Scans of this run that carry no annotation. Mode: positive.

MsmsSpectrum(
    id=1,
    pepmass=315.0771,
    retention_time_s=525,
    mzs=np.array([98.0485, 114.1522, 263.1715, 267.8608, 271.1064, 272.0345, 273.0703, 273.2570, 280.1009, 296.2096, 297.1099, 312.0949, 313.2259, 315.0796]),
    intensities=np.array([1023, 682, 787, 866, 1076, 840, 892, 341, 709, 1181, 997, 945, 656, 9999])
)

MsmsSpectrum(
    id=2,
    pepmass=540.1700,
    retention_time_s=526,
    mzs=np.array([101.0731, 106.0662, 107.0692, 114.0308, 115.0467, 128.0505, 144.0891, 200.0397, 264.0940, 265.1068, 287.0939, 292.0992, 305.1299, 333.0934, 334.0897, 345.9834, 350.1160, 351.1131, 363.9708, 365.1133, 366.1259, 381.1360, 382.1446, 383.1332, 408.1178, 477.7806, 508.1595, 509.1510]),
    intensities=np.array([403, 9999, 421, 465, 632, 421, 438, 395, 772, 500, 395, 1921, 676, 7436, 588, 500, 605, 526, 421, 2771, 632, 509, 4921, 1044, 1009, 421, 737, 438])
)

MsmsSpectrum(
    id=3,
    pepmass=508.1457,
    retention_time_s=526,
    mzs=np.array([91.0459, 100.0716, 104.1036, 105.0817, 106.0625, 114.0374, 264.0992, 265.1005, 288.1089, 292.0914, 305.0858, 322.1060, 324.1311, 332.1295, 334.0951, 350.1150, 351.1155, 352.1024, 355.1113, 378.2369, 411.2413, 412.9471, 421.9651, 431.1883, 442.9181, 448.0950, 466.0538, 503.0174]),
    intensities=np.array([654, 686, 833, 833, 9999, 882, 2876, 572, 588, 801, 1584, 604, 735, 1013, 539, 5605, 719, 604, 686, 735, 898, 588, 980, 719, 654, 817, 702, 833])
)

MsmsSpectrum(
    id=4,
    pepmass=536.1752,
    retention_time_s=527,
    mzs=np.array([99.0860, 100.0701, 104.0993, 106.0611, 111.0825, 114.0298, 115.0753, 117.0546, 118.0577, 128.0507, 143.0765, 149.0177, 259.0805, 274.1119, 307.0963, 321.9674, 323.9912, 333.0902, 335.0139, 350.1123, 376.0891, 394.0974, 419.2499, 437.2311, 446.1889, 464.2355, 474.1669, 534.3078]),
    intensities=np.array([2922, 954, 661, 4126, 617, 1997, 984, 705, 646, 807, 1703, 617, 1307, 807, 896, 720, 720, 3449, 778, 9999, 1116, 2863, 778, 632, 676, 866, 749, 822])
)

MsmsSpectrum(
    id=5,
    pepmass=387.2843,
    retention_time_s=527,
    mzs=np.array([97.0642, 98.0651, 109.0676, 135.1334, 153.0637, 253.2024, 258.0128, 271.0587, 271.2054, 279.0074, 283.1607, 291.9606, 299.6886, 302.0217, 304.0236, 311.0192, 324.0083, 325.0024, 336.2026, 343.9983, 345.8651, 345.9930, 351.1949, 353.2320, 355.0235, 371.2273, 371.7929, 387.2861]),
    intensities=np.array([6396, 3469, 1837, 1361, 1428, 3332, 952, 2722, 3264, 1632, 1904, 2109, 1020, 2925, 2585, 2380, 4353, 5781, 1837, 2722, 1972, 4626, 748, 2448, 6869, 4150, 884, 9999])
)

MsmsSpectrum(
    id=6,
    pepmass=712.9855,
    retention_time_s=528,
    mzs=np.array([111.0892, 305.1032, 306.1076, 309.2317, 328.9427, 329.1287, 347.9522, 357.0251, 367.9940, 368.2112, 371.1950, 392.9973, 398.0351, 401.3259, 437.1916, 465.2147, 473.8703, 525.1424, 600.0803, 608.9454, 611.4046, 649.0123, 669.0029, 670.0322, 671.8704, 679.3458, 704.9467, 712.9890]),
    intensities=np.array([3305, 3388, 3388, 4067, 4238, 3645, 4067, 3305, 3305, 3813, 3813, 7543, 3645, 4238, 6015, 3474, 3305, 3728, 5761, 3645, 4406, 7963, 5336, 9999, 3474, 3645, 3559, 7797])
)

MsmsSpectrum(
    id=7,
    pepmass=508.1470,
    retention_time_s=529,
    mzs=np.array([98.0448, 105.9510, 106.0642, 107.0617, 108.0418, 114.0364, 121.0106, 178.8020, 275.0364, 292.0898, 305.1266, 307.1080, 315.2464, 322.0481, 323.1472, 333.0926, 334.0837, 341.1046, 345.9997, 349.1101, 350.1135, 351.1297, 366.9415, 391.0656, 393.3007, 431.1761, 454.3152, 464.9534]),
    intensities=np.array([821, 621, 9999, 581, 681, 1764, 1082, 842, 662, 1924, 762, 782, 942, 681, 742, 1102, 942, 681, 1102, 902, 1402, 662, 701, 1042, 681, 721, 762, 601])
)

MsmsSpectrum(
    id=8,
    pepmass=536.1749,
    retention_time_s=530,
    mzs=np.array([95.0197, 99.0879, 100.0694, 102.0440, 105.0682, 106.0663, 107.0744, 114.0296, 143.0850, 164.0677, 269.1613, 296.1148, 302.0103, 304.1207, 324.0889, 333.0874, 334.1051, 335.0857, 346.0126, 347.9970, 350.1171, 351.1241, 352.1079, 382.1452, 394.1006, 470.9218, 474.1898, 534.3305]),
    intensities=np.array([1081, 4448, 1517, 1206, 1642, 6528, 977, 1102, 894, 1268, 1351, 936, 1122, 915, 894, 5756, 1039, 956, 998, 1122, 9999, 3720, 1621, 2245, 1310, 1289, 2162, 977])
)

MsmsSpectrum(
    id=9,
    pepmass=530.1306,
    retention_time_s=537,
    mzs=np.array([106.0665, 107.0692, 155.1657, 158.8553, 167.0322, 254.1142, 279.0652, 286.0295, 299.1032, 327.0938, 328.1241, 345.9962, 351.1288, 352.1035, 357.2526, 358.9577, 378.9912, 388.3203, 389.2950, 395.9561, 398.0783, 399.0531, 413.2763, 414.2706, 430.4785, 449.2893, 486.1368, 487.1364]),
    intensities=np.array([2612, 1261, 1442, 1081, 1382, 1081, 1081, 1201, 1201, 2763, 1141, 2071, 1201, 2012, 1321, 1051, 1471, 1171, 1141, 1231, 4504, 2402, 1111, 1081, 1291, 1111, 9999, 3454])
)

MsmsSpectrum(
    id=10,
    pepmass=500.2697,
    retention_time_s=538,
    mzs=np.array([91.0464, 107.0479, 108.0760, 120.9637, 132.0843, 263.9069, 271.0268, 274.0667, 280.9508, 298.8975, 301.2155, 319.9360, 323.9994, 326.1042, 327.7229, 328.2695, 335.0937, 344.0197, 346.0110, 349.0156, 359.2586, 361.2653, 367.2489, 374.9580, 405.9924, 408.1826, 427.2731, 480.1973]),
    intensities=np.array([1518, 1171, 1518, 1456, 1234, 1139, 1171, 1171, 1550, 981, 1012, 1044, 1361, 1139, 1012, 1108, 1424, 1836, 1709, 1614, 9999, 4873, 1108, 1171, 1297, 1202, 1171, 1012])
)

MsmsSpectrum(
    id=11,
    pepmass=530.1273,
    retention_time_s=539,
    mzs=np.array([103.0453, 106.0619, 107.0720, 109.0604, 131.0888, 133.1062, 265.9206, 292.0811, 299.1263, 301.0909, 327.0992, 328.1048, 334.8679, 337.2313, 352.1237, 398.0712, 399.0797, 414.2995, 430.1907, 435.4843, 458.1288, 463.9851, 467.1805, 486.1466, 487.1647, 512.3626, 527.1938, 530.1259]),
    intensities=np.array([892, 1947, 791, 912, 791, 852, 811, 710, 872, 832, 1116, 2008, 1075, 872, 791, 2251, 1136, 2251, 832, 751, 1197, 852, 852, 9999, 912, 730, 751, 1116])
)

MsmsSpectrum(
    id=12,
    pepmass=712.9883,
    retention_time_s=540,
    mzs=np.array([105.0659, 106.0685, 225.9553, 264.0983, 264.9645, 275.0130, 300.2904, 321.1080, 354.9294, 358.1990, 367.9977, 389.9886, 395.2811, 419.9420, 441.1281, 443.9673, 445.2904, 559.3603, 581.9849, 625.0046, 648.2527, 667.2343, 669.0134, 669.9877, 694.0239, 694.6094, 694.9897, 712.9858]),
    intensities=np.array([2563, 2876, 2500, 3501, 2812, 2749, 5873, 2563, 3313, 3374, 9999, 3813, 2876, 3501, 2500, 2624, 2500, 2500, 2563, 3562, 3125, 4375, 7436, 4311, 3249, 2749, 2876, 6747])
)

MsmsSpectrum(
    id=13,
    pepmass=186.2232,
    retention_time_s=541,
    mzs=np.array([98.0125, 128.1496, 129.8328, 130.0611, 130.1559, 147.0186]),
    intensities=np.array([1082, 1680, 336, 1119, 9999, 746])
)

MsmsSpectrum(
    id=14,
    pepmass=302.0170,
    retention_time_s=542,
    mzs=np.array([95.0776, 117.0965, 130.1299, 147.0665, 256.2049, 260.0352, 265.2638, 282.2777, 282.9265, 283.2813, 284.0465, 284.3018, 289.2021, 300.1442]),
    intensities=np.array([757, 470, 940, 914, 966, 992, 574, 9999, 418, 4777, 339, 1305, 1122, 287])
)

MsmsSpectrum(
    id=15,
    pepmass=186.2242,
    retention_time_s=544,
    mzs=np.array([116.9467, 130.1561, 131.1528, 186.2239]),
    intensities=np.array([1075, 9999, 968, 1882])
)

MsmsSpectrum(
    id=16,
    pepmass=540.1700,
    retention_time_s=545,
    mzs=np.array([98.9845, 104.1061, 105.0325, 106.0629, 107.0663, 114.0344, 118.0689, 125.0006, 135.0840, 264.0880, 292.0948, 324.0051, 333.0880, 334.0984, 336.0506, 345.9984, 348.0892, 349.1021, 354.0399, 365.1191, 382.1435, 383.1291, 416.2510, 446.1529, 464.1612, 524.3161, 525.3081, 540.1699]),
    intensities=np.array([1614, 9511, 1083, 9721, 1571, 1167, 1146, 2080, 1040, 2568, 3227, 1485, 9999, 2102, 1061, 1167, 1763, 1507, 1507, 2398, 7812, 2272, 1019, 1401, 1507, 4267, 1359, 2398])
)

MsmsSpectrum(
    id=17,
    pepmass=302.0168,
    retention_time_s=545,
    mzs=np.array([95.0821, 99.0855, 107.1046, 169.1574, 266.3060, 270.0103, 282.2876, 282.9479, 283.2304, 284.2860, 284.9393, 285.2974, 292.2701, 300.2306]),
    intensities=np.array([2568, 3513, 2568, 676, 1081, 2973, 6957, 540, 2095, 9999, 1284, 3852, 540, 1081])
)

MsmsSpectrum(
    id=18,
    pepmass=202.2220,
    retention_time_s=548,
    mzs=np.array([100.1060, 101.1093, 134.9500, 142.1617, 143.1589, 183.1521]),
    intensities=np.array([9999, 2032, 604, 9779, 2362, 1867])
)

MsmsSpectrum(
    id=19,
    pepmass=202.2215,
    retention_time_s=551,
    mzs=np.array([95.0809, 100.1100, 113.0842, 141.8806, 142.1561, 143.1746, 146.1471, 147.0497, 168.9624, 202.2203]),
    intensities=np.array([1017, 7685, 1263, 807, 9999, 1649, 1438, 561, 702, 1263])
)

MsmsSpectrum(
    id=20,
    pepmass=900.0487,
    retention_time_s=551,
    mzs=np.array([263.8818, 273.9800, 355.0685, 365.0605, 377.0388, 380.1276, 394.0201, 396.0353, 397.0375, 397.1744, 398.0367, 426.9936, 442.1713, 467.1091, 481.2611, 510.1727, 518.3150, 542.3495, 546.3237, 556.1824, 557.0317, 558.1361, 578.0609, 587.0251, 675.1901, 742.0430, 745.0327, 776.9583]),
    intensities=np.array([1745, 2116, 2221, 1745, 2275, 2169, 2434, 2697, 2010, 1745, 9999, 2434, 1958, 2010, 1534, 1799, 2010, 1904, 1799, 1799, 3332, 2539, 1745, 2221, 1640, 2751, 2697, 1640])
)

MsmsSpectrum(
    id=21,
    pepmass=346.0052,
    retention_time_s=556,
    mzs=np.array([85.0693, 96.0677, 97.0708, 98.0713, 99.0859, 100.0820, 111.0905, 112.0968, 113.1003, 115.9829, 127.9810, 137.9844, 139.0788, 141.1259, 145.9877, 146.9967, 150.9620, 154.0232, 258.0249, 261.0118, 274.0224, 296.0895, 301.0182, 302.0178, 303.0111, 326.2449, 344.0440, 346.0006]),
    intensities=np.array([433, 574, 2110, 390, 693, 487, 1742, 6718, 400, 866, 844, 487, 444, 627, 552, 465, 400, 411, 2607, 552, 465, 476, 454, 9999, 1039, 433, 530, 509])
)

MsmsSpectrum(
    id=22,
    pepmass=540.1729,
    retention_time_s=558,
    mzs=np.array([91.0467, 104.1040, 106.0646, 124.9992, 132.9569, 146.0466, 264.1012, 292.0869, 293.0894, 317.0552, 327.2079, 333.0855, 334.1084, 335.0793, 336.0486, 350.1102, 367.9960, 382.1454, 385.1099, 385.9198, 405.9466, 410.1123, 439.8824, 464.1440, 496.1521, 498.3002, 508.1411, 538.1946]),
    intensities=np.array([841, 1411, 7221, 1546, 721, 796, 1111, 2282, 735, 796, 751, 9999, 1126, 781, 1051, 1156, 976, 5043, 766, 721, 1081, 1156, 826, 721, 691, 691, 871, 901])
)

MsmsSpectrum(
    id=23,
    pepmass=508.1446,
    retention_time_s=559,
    mzs=np.array([106.0633, 107.0645, 114.0266, 116.0316, 130.9700, 160.0434, 264.1010, 278.0085, 292.0840, 305.1096, 317.1824, 322.1183, 323.0879, 324.0578, 325.1341, 339.2718, 345.9945, 348.0933, 350.1150, 350.3181, 352.1216, 386.0742, 393.2250, 421.9706, 445.2694, 475.3245, 506.3451, 506.4592]),
    intensities=np.array([9999, 1542, 1985, 794, 489, 626, 1130, 443, 1252, 1542, 565, 550, 916, 641, 519, 519, 718, 840, 6899, 489, 519, 489, 657, 489, 657, 626, 489, 534])
)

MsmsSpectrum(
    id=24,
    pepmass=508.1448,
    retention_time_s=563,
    mzs=np.array([103.0510, 104.1122, 105.0633, 106.0616, 107.0606, 118.0660, 124.9900, 128.0553, 132.0677, 241.9853, 249.1387, 264.0994, 283.1690, 292.0969, 293.2276, 302.0092, 311.1895, 346.0210, 350.1142, 365.2884, 389.9649, 416.9842, 425.0755, 470.2378, 476.2018, 480.3607, 505.2682, 506.3985]),
    intensities=np.array([464, 505, 396, 9999, 833, 710, 792, 451, 560, 464, 478, 1434, 574, 396, 765, 1229, 519, 587, 4563, 601, 547, 478, 547, 464, 560, 738, 478, 424])
)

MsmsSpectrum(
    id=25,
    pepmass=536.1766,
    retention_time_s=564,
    mzs=np.array([94.0820, 99.0879, 100.0545, 104.1081, 106.0687, 115.0393, 118.0560, 127.0795, 269.0236, 292.1167, 297.9610, 325.2448, 333.0926, 346.0153, 350.1163, 351.1350, 352.1255, 376.1043, 382.1375, 394.1225, 435.2943, 441.1974, 474.1743, 475.1939, 493.1210, 515.2636, 518.1671, 533.3007]),
    intensities=np.array([1271, 5795, 1271, 1564, 7294, 1271, 2182, 1368, 1628, 1726, 1954, 1271, 3940, 3291, 9999, 2378, 1400, 2085, 3029, 1726, 1368, 1335, 2019, 2149, 1466, 1759, 1302, 1335])
)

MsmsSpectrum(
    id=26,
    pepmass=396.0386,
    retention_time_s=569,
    mzs=np.array([104.0988, 105.1096, 107.0553, 149.0975, 154.0458, 190.9814, 232.8966, 238.7421, 261.2425, 265.1761, 275.0534, 287.9738, 291.1986, 299.1479, 322.2133, 342.6726, 343.2431, 357.9286, 377.2833, 377.6683, 378.1783, 378.9773, 379.3058, 379.7029, 380.3237, 380.7766, 381.9760, 394.1409]),
    intensities=np.array([3381, 1726, 1439, 1583, 828, 324, 828, 576, 324, 1546, 1907, 1258, 1655, 2481, 396, 503, 1043, 467, 684, 971, 863, 288, 9999, 252, 2230, 720, 1007, 1187])
)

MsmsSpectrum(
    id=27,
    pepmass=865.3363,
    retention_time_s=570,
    mzs=np.array([104.1010, 135.9081, 259.1244, 449.1053, 458.2032, 480.0678, 502.3294, 503.3265, 520.3317, 521.3414, 522.3652, 523.3464, 525.4520, 529.0707, 530.0617, 542.3118, 543.3121, 555.0449, 558.2698, 566.3527, 568.3323, 577.0522, 660.5816, 685.0987, 711.1066, 827.3887, 846.4906, 849.3421]),
    intensities=np.array([3542, 1615, 781, 703, 1172, 755, 1849, 2447, 9999, 7553, 3047, 2135, 599, 1016, 1380, 1979, 859, 989, 886, 729, 677, 911, 807, 886, 1510, 703, 599, 1328])
)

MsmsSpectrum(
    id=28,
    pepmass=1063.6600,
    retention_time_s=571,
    mzs=np.array([104.1059, 105.0965, 124.9997, 184.0763, 483.2469, 484.2483, 485.2573, 502.3255, 503.3294, 519.7762, 520.3405, 521.3398, 522.3269, 526.3335, 527.3027, 528.3297, 535.3453, 542.3244, 543.3282, 544.3380, 545.3422, 546.3510, 555.0613, 556.0347, 558.3190, 1061.6520, 1063.6660]),
    intensities=np.array([8031, 353, 174, 262, 1003, 525, 192, 959, 371, 200, 7143, 2159, 343, 613, 221, 223, 169, 618, 509, 6323, 2192, 457, 268, 182, 197, 192, 9999])
)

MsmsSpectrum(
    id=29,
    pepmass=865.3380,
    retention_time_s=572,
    mzs=np.array([104.1092, 184.0647, 307.1401, 397.0309, 405.9857, 437.2853, 447.9404, 455.2933, 474.2678, 483.2363, 484.2721, 486.2009, 502.3435, 503.3344, 504.3419, 520.3336, 521.3430, 521.5762, 522.3385, 525.1042, 530.0624, 542.3109, 543.3121, 690.1342, 817.5219, 823.8542, 848.3073, 849.3114]),
    intensities=np.array([3271, 897, 972, 934, 523, 561, 542, 598, 785, 579, 767, 822, 2298, 3122, 523, 8559, 9999, 673, 3532, 635, 729, 1290, 691, 1009, 598, 617, 542, 523])
)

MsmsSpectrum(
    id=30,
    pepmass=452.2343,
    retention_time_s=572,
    mzs=np.array([91.0515, 97.0525, 98.9771, 104.1031, 105.0656, 124.9994, 125.0968, 134.1003, 184.0741, 257.2346, 282.1017, 282.2875, 313.0404, 313.2685, 313.8522, 314.2732, 354.1113, 379.1489, 381.0562, 389.1551, 393.2363, 410.2755, 413.2331, 434.2236, 435.2240, 445.2975, 450.3329, 452.2352]),
    intensities=np.array([265, 201, 599, 4011, 419, 1065, 244, 265, 207, 228, 223, 588, 350, 9530, 212, 737, 201, 233, 217, 254, 790, 201, 260, 1924, 456, 223, 201, 9999])
)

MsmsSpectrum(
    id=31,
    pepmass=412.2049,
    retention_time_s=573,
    mzs=np.array([95.0866, 98.9869, 101.9481, 102.0531, 104.1054, 105.1229, 111.0743, 113.0270, 124.9955, 135.9289, 184.0587, 229.1475, 267.0984, 292.0898, 299.9911, 321.0157, 321.2124, 335.1172, 337.1790, 350.1670, 353.0848, 364.3244, 374.1538, 376.0499, 394.2097, 410.7006, 412.2099]),
    intensities=np.array([624, 583, 543, 339, 5859, 326, 651, 136, 1546, 285, 597, 529, 420, 1139, 529, 502, 163, 773, 448, 339, 489, 298, 638, 298, 1506, 231, 9999])
)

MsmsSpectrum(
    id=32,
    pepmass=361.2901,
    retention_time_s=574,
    mzs=np.array([97.0736, 98.0770, 112.1012, 117.0611, 124.0476, 130.9631, 131.9879, 143.0381, 243.0471, 258.0438, 259.0510, 261.0019, 272.0385, 300.0160, 301.0200, 301.7231, 302.0192, 302.9921, 309.2634, 316.1252, 323.2400, 327.2830, 330.7578, 342.0131, 344.0148, 346.0168, 346.4141, 347.0089]),
    intensities=np.array([1063, 576, 2267, 333, 333, 807, 550, 512, 205, 576, 820, 230, 550, 1101, 1460, 397, 9999, 230, 461, 423, 461, 320, 282, 525, 1588, 5068, 243, 1498])
)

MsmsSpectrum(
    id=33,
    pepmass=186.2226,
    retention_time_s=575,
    mzs=np.array([79.0572, 128.1466, 130.1559, 140.0875]),
    intensities=np.array([569, 2086, 9999, 244])
)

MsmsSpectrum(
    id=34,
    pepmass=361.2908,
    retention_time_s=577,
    mzs=np.array([54.9636, 96.0607, 97.0700, 98.0751, 99.9475, 106.0387, 111.0908, 111.8409, 112.0948, 113.9638, 127.9917, 131.9710, 258.0308, 259.0417, 260.0079, 261.0147, 300.0260, 302.0190, 302.2040, 303.0161, 324.2307, 327.2779, 341.2540, 343.2529, 343.6967, 344.0073, 346.0121, 347.0053]),
    intensities=np.array([298, 394, 649, 438, 272, 359, 762, 280, 1244, 289, 368, 377, 1656, 351, 254, 298, 1017, 9999, 377, 500, 570, 307, 202, 351, 289, 1017, 3986, 324])
)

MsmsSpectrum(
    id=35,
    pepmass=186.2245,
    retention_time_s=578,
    mzs=np.array([126.0081, 130.1582, 131.1591]),
    intensities=np.array([1333, 9999, 2406])
)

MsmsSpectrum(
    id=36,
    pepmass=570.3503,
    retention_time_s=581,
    mzs=np.array([104.1037, 107.0822, 118.0628, 124.9974, 317.0366, 325.2880, 335.0905, 351.2332, 371.9708, 372.2468, 382.1270, 384.1439, 387.1336, 393.0745, 408.1146, 409.3363, 449.1237, 470.2515, 496.2063, 507.1128, 509.2681, 526.2232, 552.3326, 552.7448, 553.3564, 567.3220, 568.3448, 570.3476]),
    intensities=np.array([3156, 344, 265, 2044, 265, 364, 278, 251, 298, 291, 251, 337, 225, 251, 278, 278, 351, 271, 701, 344, 430, 258, 536, 304, 331, 285, 807, 9999])
)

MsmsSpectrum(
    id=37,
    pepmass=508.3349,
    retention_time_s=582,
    mzs=np.array([92.1076, 104.1022, 105.0387, 105.0985, 106.0659, 114.0241, 116.0764, 117.0636, 124.9985, 143.0207, 184.0929, 264.0963, 277.0684, 313.2764, 326.2804, 327.2162, 329.0898, 333.0953, 350.1130, 351.1269, 397.3452, 412.2709, 460.3102, 486.0651, 487.2419, 490.3535, 506.3365, 508.3319]),
    intensities=np.array([361, 6386, 501, 466, 4113, 1212, 478, 408, 2563, 536, 420, 1002, 431, 431, 478, 373, 431, 839, 2680, 757, 489, 466, 513, 548, 478, 1189, 606, 9999])
)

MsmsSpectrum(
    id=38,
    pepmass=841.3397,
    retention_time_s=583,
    mzs=np.array([98.0975, 104.0981, 146.9783, 302.0059, 323.0686, 357.1654, 374.7816, 462.0939, 478.3213, 479.3226, 480.3089, 487.0432, 496.3412, 497.3471, 497.4997, 498.3441, 498.4937, 518.3129, 529.0676, 530.0786, 545.7606, 547.6797, 561.0803, 597.2437, 729.3263, 799.3822, 824.3264, 827.3689]),
    intensities=np.array([547, 659, 788, 771, 852, 595, 563, 579, 1158, 2219, 1318, 530, 9999, 4807, 900, 1897, 595, 1946, 4389, 1479, 595, 514, 627, 563, 771, 643, 756, 563])
)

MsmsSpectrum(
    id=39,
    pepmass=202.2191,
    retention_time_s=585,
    mzs=np.array([100.1070, 103.8523, 127.8320, 130.1734, 135.0680, 142.0354, 142.1607, 144.1476, 148.1565]),
    intensities=np.array([9999, 442, 883, 378, 284, 820, 8266, 1514, 1009])
)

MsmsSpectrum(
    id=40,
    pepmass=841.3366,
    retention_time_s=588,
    mzs=np.array([104.1028, 105.1056, 184.0753, 192.8168, 314.2804, 351.1455, 362.9982, 459.2433, 460.2437, 478.3273, 479.3527, 480.3102, 494.5656, 496.3373, 497.0609, 497.3442, 498.3344, 499.3224, 518.3075, 529.0674, 530.0622, 534.2783, 685.4634, 709.4406, 824.3368, 825.3438, 826.2858, 841.3429]),
    intensities=np.array([2290, 644, 420, 322, 329, 308, 336, 350, 266, 1183, 1016, 812, 350, 9999, 266, 5351, 1169, 665, 819, 966, 455, 525, 280, 266, 553, 539, 497, 728])
)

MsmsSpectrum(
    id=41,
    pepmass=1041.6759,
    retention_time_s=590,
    mzs=np.array([104.1045, 105.1078, 184.0809, 258.1197, 478.3299, 479.3290, 496.3367, 497.3372, 498.3406, 518.3446, 528.3416, 529.3402, 546.3546, 547.3601, 548.3792, 649.4594, 1041.6829]),
    intensities=np.array([7480, 528, 472, 184, 1069, 169, 7787, 1538, 718, 230, 950, 292, 5551, 1822, 382, 276, 9999])
)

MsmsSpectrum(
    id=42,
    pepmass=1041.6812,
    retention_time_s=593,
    mzs=np.array([104.1033, 105.0999, 184.0763, 313.2744, 360.9553, 363.2966, 459.2512, 478.3346, 479.3259, 496.3375, 497.3445, 497.6697, 498.3358, 518.3205, 519.3281, 528.3399, 529.3480, 534.2877, 535.3082, 546.3523, 547.3641, 548.3470, 1013.6077, 1041.6786]),
    intensities=np.array([7338, 371, 491, 352, 170, 204, 704, 646, 451, 5722, 2054, 154, 704, 219, 158, 1075, 476, 207, 188, 5195, 1362, 392, 161, 9999])
)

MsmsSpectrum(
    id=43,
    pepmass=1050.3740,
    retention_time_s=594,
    mzs=np.array([104.1034, 478.3203, 496.3401, 497.3434, 498.3450]),
    intensities=np.array([1197, 349, 9999, 2514, 431])
)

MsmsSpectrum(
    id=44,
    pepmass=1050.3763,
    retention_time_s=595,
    mzs=np.array([104.1044, 478.3272, 496.3369, 497.3401, 498.3438]),
    intensities=np.array([1410, 548, 9999, 2995, 360])
)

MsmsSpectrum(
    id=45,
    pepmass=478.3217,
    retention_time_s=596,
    mzs=np.array([104.0995, 107.0805, 243.1380, 265.2395, 283.7032, 308.2858, 309.2866, 339.1234, 339.2860, 340.2957, 342.9273, 344.0670, 381.2511, 399.9516, 418.3011, 419.1607, 436.2513, 449.2798, 458.2349, 459.2866, 476.3644]),
    intensities=np.array([1211, 770, 691, 456, 833, 535, 393, 267, 9999, 1572, 204, 267, 456, 220, 377, 597, 739, 330, 456, 267, 377])
)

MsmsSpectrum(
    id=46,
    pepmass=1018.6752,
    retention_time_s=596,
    mzs=np.array([104.0162, 104.1042, 105.1142, 125.0295, 184.0731, 282.0114, 328.0450, 344.0328, 459.2340, 478.3328, 479.3270, 496.3383, 497.0067, 497.3387, 498.3871, 505.3782, 512.3752, 513.3616, 518.3098, 522.3753, 523.3644, 534.2984, 535.3046, 566.3124, 626.4555, 1004.6272, 1008.9705, 1018.6860]),
    intensities=np.array([645, 5078, 1016, 478, 1529, 490, 526, 729, 812, 1816, 478, 8661, 597, 7348, 621, 920, 490, 478, 1936, 860, 1039, 2103, 681, 550, 454, 538, 502, 9999])
)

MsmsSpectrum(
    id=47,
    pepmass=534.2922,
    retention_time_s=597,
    mzs=np.array([99.0882, 103.0378, 104.0991, 106.0606, 124.9877, 132.0752, 302.1257, 329.2141, 333.1201, 341.0296, 350.1121, 351.1188, 357.2260, 365.8785, 376.1257, 394.1880, 474.1763, 475.2283, 475.9661, 476.2083, 492.2045, 494.5490, 518.3741, 519.3186, 531.2216, 531.9407, 532.3439, 534.2917]),
    intensities=np.array([1765, 792, 4897, 1640, 611, 373, 498, 520, 362, 498, 1844, 283, 532, 384, 520, 271, 1267, 8271, 384, 668, 407, 464, 305, 328, 430, 656, 294, 9999])
)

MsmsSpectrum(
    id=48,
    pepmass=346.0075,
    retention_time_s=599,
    mzs=np.array([54.0682, 95.0524, 97.0740, 99.9929, 100.9491, 102.0574, 111.0911, 112.0976, 113.9843, 114.0577, 127.9792, 130.0792, 133.0762, 133.9967, 156.0819, 211.2499, 230.9743, 242.1257, 258.0257, 261.0182, 302.0142, 303.0226, 310.0538, 319.1329, 327.0785, 328.3192, 329.2886, 344.2236]),
    intensities=np.array([411, 644, 2558, 662, 805, 662, 3720, 3650, 734, 447, 554, 483, 554, 644, 662, 572, 501, 429, 572, 662, 9999, 1055, 805, 805, 734, 572, 894, 501])
)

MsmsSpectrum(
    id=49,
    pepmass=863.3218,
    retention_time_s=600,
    mzs=np.array([104.1015, 124.9981, 184.0768, 230.8597, 264.2577, 265.2951, 271.8425, 284.3071, 333.1574, 350.2070, 396.9500, 459.2416, 460.2506, 461.2926, 496.3381, 497.3415, 518.3089, 519.3318, 521.5107, 522.3447, 522.5295, 523.5024, 540.5131, 541.5459, 584.9896, 690.2523, 845.5776, 846.6140]),
    intensities=np.array([4775, 1666, 2116, 1577, 5629, 1442, 2162, 1577, 1982, 1711, 1396, 4189, 2207, 1396, 9999, 5268, 2387, 1756, 9096, 2478, 7929, 2162, 1351, 2478, 1666, 1666, 3288, 3603])
)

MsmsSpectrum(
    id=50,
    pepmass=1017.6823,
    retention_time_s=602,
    mzs=np.array([104.1051, 105.1045, 184.0700, 258.1075, 339.2850, 419.2615, 459.2553, 478.3286, 479.3361, 496.3396, 497.3405, 498.3405, 499.0992, 504.3434, 505.3410, 518.3031, 522.3514, 522.5311, 523.3604, 524.3476, 525.3655, 534.2879, 1017.6818]),
    intensities=np.array([8393, 991, 555, 189, 262, 203, 285, 828, 448, 7548, 3386, 761, 174, 1058, 317, 343, 7768, 436, 2296, 686, 174, 224, 9999])
)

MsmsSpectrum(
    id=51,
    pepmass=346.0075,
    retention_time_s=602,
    mzs=np.array([95.0532, 98.0935, 99.0853, 99.9454, 101.9617, 111.0899, 112.0948, 113.0991, 114.9946, 115.9747, 127.9801, 132.9809, 141.9784, 143.9898, 162.9949, 258.0252, 259.0340, 273.0020, 299.1266, 302.0144, 303.0340, 304.0137, 308.0197, 309.1097, 309.2424, 311.1156, 313.1642, 327.1955]),
    intensities=np.array([752, 979, 716, 716, 804, 3986, 5102, 1748, 839, 542, 1363, 612, 752, 612, 752, 1905, 1206, 559, 716, 9999, 2622, 612, 525, 874, 525, 839, 489, 542])
)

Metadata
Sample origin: Homo sapiens
Acquired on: micrOTOF-Q II
Study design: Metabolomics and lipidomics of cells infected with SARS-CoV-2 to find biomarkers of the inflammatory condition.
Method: HPLC-MS, micrOTOF-Q II
Dataset: Study on the metabolomics and lipidomics approach of cells infected by SARS-CoV-2 virus (Brazil)
